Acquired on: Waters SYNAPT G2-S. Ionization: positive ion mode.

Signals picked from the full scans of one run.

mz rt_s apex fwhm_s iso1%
179.082 119 5.7e3 12 -
210.113 119 5.7e3 24 -
255.084 119 5.2e3 29 -
326.131 119 5.1e3 24 -
286.140 119 4.9e3 12 -
183.113 119 4.0e3 29 -
220.097 119 4.0e3 42 -
191.082 119 3.9e3 29 -
259.114 119 3.9e3 21 -
437.106 119 3.8e3 29 -
167.070 119 3.8e3 29 -
234.076 119 3.7e3 54 -
168.103 119 3.7e3 25 -
232.097 119 3.5e3 37 -
234.113 119 3.4e3 24 -
439.121 119 3.4e3 34 -
244.097 119 3.4e3 25 -
154.087 119 3.2e3 42 -
359.132 119 3.1e3 24 -
380.135 119 3.1e3 16 -
326.160 119 3.1e3 24 -
198.113 119 2.9e3 21 -
150.056 119 2.7e3 46 -
304.119 119 2.5e3 49 -
267.085 119 2.5e3 46 -
262.107 119 2.5e3 45 -
369.116 119 2.4e3 49 -
260.092 119 2.4e3 49 -
249.124 119 2.3e3 24 -
211.058 123 2.3e5 16 -
395.095 123 9.7e4 21 18
162.055 123 5.5e4 16 -
235.108 123 2.5e4 12 -
147.044 123 2.5e4 21 -
227.126 123 1.2e4 16 -
325.126 123 9.4e3 21 -
267.134 123 7.5e3 17 -
194.081 123 7.1e3 25 -
403.157 123 7.0e3 29 -
185.081 123 6.4e3 16 -
252.086 123 6.4e3 21 -
261.124 123 5.5e3 24 -
197.080 123 5.4e3 25 -
253.118 123 5.0e3 29 -
377.085 123 5.0e3 29 -
125.060 123 4.9e3 34 -
183.101 123 4.5e3 17 -
281.149 123 4.1e3 21 -
122.061 123 3.9e3 24 -
207.065 123 3.7e3 29 -
212.092 123 3.6e3 46 -
411.127 123 3.0e3 34 -
225.074 123 2.9e3 66 -
396.129 123 2.8e3 41 -
295.078 123 2.7e3 29 -
139.087 123 2.7e3 25 -
302.104 123 2.6e3 21 -
246.112 123 2.6e3 29 -
425.105 123 2.4e3 29 -
209.080 123 2.4e3 49 -
265.069 123 2.3e3 46 -
427.122 123 2.3e3 37 -
286.110 123 2.3e3 41 -
218.118 123 2.1e3 21 -
317.120 128 3.2e4 16 -
365.084 128 3.0e4 13 -
391.100 128 1.4e4 17 -
352.103 128 1.2e4 17 -
193.049 128 1.2e4 17 -
239.090 128 9.4e3 24 -
205.085 128 9.3e3 21 -
209.116 128 8.8e3 21 -
338.087 128 7.5e3 33 -
241.105 128 7.3e3 29 -
165.054 128 6.6e3 29 -
219.064 128 6.5e3 24 -
327.141 128 6.3e3 17 -
195.065 128 5.9e3 49 -
409.110 128 5.5e3 21 -
285.130 128 4.1e3 25 -
243.120 128 4.1e3 44 -
165.092 128 4.0e3 29 -
206.082 128 3.8e3 41 -
380.097 128 3.7e3 24 -
357.116 128 3.6e3 44 -
425.143 128 3.5e3 24 -
119.086 128 3.5e3 13 -
407.095 128 3.2e3 36 -
384.129 128 3.1e3 53 -
211.096 128 2.9e3 25 -
235.059 128 2.8e3 29 -
463.123 128 2.8e3 37 -
274.108 128 2.8e3 29 -
202.086 128 2.8e3 33 -
314.103 128 2.4e3 33 -
278.102 128 2.3e3 37 -
296.057 128 2.3e3 25 -
250.070 128 2.3e3 21 -
181.086 128 2.3e3 58 -
297.144 128 2.3e3 24 -
232.061 128 2.2e3 21 -
245.080 128 2.1e3 41 -
197.129 131 4.7e4 13 -
393.079 131 4.3e4 17 19
179.071 131 2.0e4 17 -
192.066 131 1.9e4 17 -
283.115 131 1.6e4 17 -
381.115 131 1.4e4 17 -
381.079 131 1.4e4 22 -
137.060 131 1.2e4 29 -
245.093 131 1.0e4 22 -
199.022 131 9.4e3 21 -
152.071 131 8.8e3 24 -
355.101 131 8.3e3 17 -
254.101 131 7.3e3 25 -
276.085 131 7.1e3 17 -
217.098 131 6.2e3 17 -
379.099 131 5.7e3 17 -
371.167 131 5.4e3 37 -
311.147 131 4.7e3 12 -
205.048 131 4.4e3 17 -
373.110 131 4.0e3 21 -
423.127 131 3.4e3 25 -
183.065 131 3.2e3 34 -
161.097 131 2.5e3 20 -
189.091 131 2.2e3 29 -
306.135 131 2.2e3 41 -
243.134 136 5.2e4 34 -
383.131 136 3.0e4 17 -
272.093 136 2.0e4 25 17
401.141 136 1.8e4 17 -
149.060 136 1.4e4 29 -
220.061 136 1.3e4 25 -
263.103 136 9.7e3 33 -
267.121 136 9.5e3 46 -
421.111 136 7.6e3 17 -
207.101 136 6.7e3 22 -
337.090 136 5.3e3 24 -
214.087 136 5.0e3 21 -
266.140 136 4.3e3 37 -
174.055 136 4.0e3 58 -
264.087 136 3.6e3 45 -
293.100 136 3.5e3 24 -
276.124 136 3.4e3 29 -
279.085 136 2.6e3 41 -
161.060 136 2.4e3 41 -
419.095 136 2.1e3 32 -
287.100 140 7.1e5 17 -
118.066 140 6.8e5 17 -
177.055 140 1.5e5 17 11
202.048 140 1.4e5 12 -
130.051 140 1.3e5 13 5
265.117 140 1.2e5 13 -
145.029 140 7.7e4 17 -
274.069 140 5.2e4 17 -
123.045 140 4.3e4 17 -
248.092 140 2.7e4 17 -
117.034 140 1.9e4 20 -
136.076 140 1.9e4 13 -
129.067 140 1.9e4 13 -
180.066 140 1.8e4 20 -
186.055 140 1.4e4 20 -
147.078 140 1.1e4 17 -
397.110 140 1.0e4 20 19
158.060 140 9.0e3 25 -
263.089 140 3.6e3 37 -
453.100 140 3.4e3 53 -
147.045 145 6.9e4 16 -
339.105 145 1.0e4 16 -
119.050 145 7.8e3 25 -
229.105 145 7.6e3 20 -
423.162 145 7.1e3 16 27
181.098 145 6.2e3 20 -
393.113 145 5.5e3 34 -
342.191 145 3.8e3 32 -
549.122 145 3.2e3 29 -
249.074 145 3.0e3 36 -
351.106 145 2.6e3 46 -
391.100 148 5.7e4 24 18
302.196 148 4.7e4 17 -
204.064 148 1.8e4 29 -
107.050 148 6.9e3 20 -
435.091 148 5.7e3 12 -
231.063 148 5.3e3 17 -
425.177 148 4.2e3 25 -
139.076 148 3.5e3 32 -
350.088 148 3.0e3 16 -
353.121 152 5.9e3 29 -
367.136 152 5.8e3 29 -
269.136 152 4.3e3 29 -
373.147 152 2.2e3 37 -
291.120 152 2.1e3 24 -
369.152 157 2.5e5 17 15
225.110 157 1.7e5 17 -
135.045 157 2.2e4 17 -
377.084 157 1.1e4 17 -
328.212 157 9.5e3 17 20
193.121 157 9.5e3 25 -
135.118 157 7.4e3 29 -
149.097 157 7.3e3 17 -
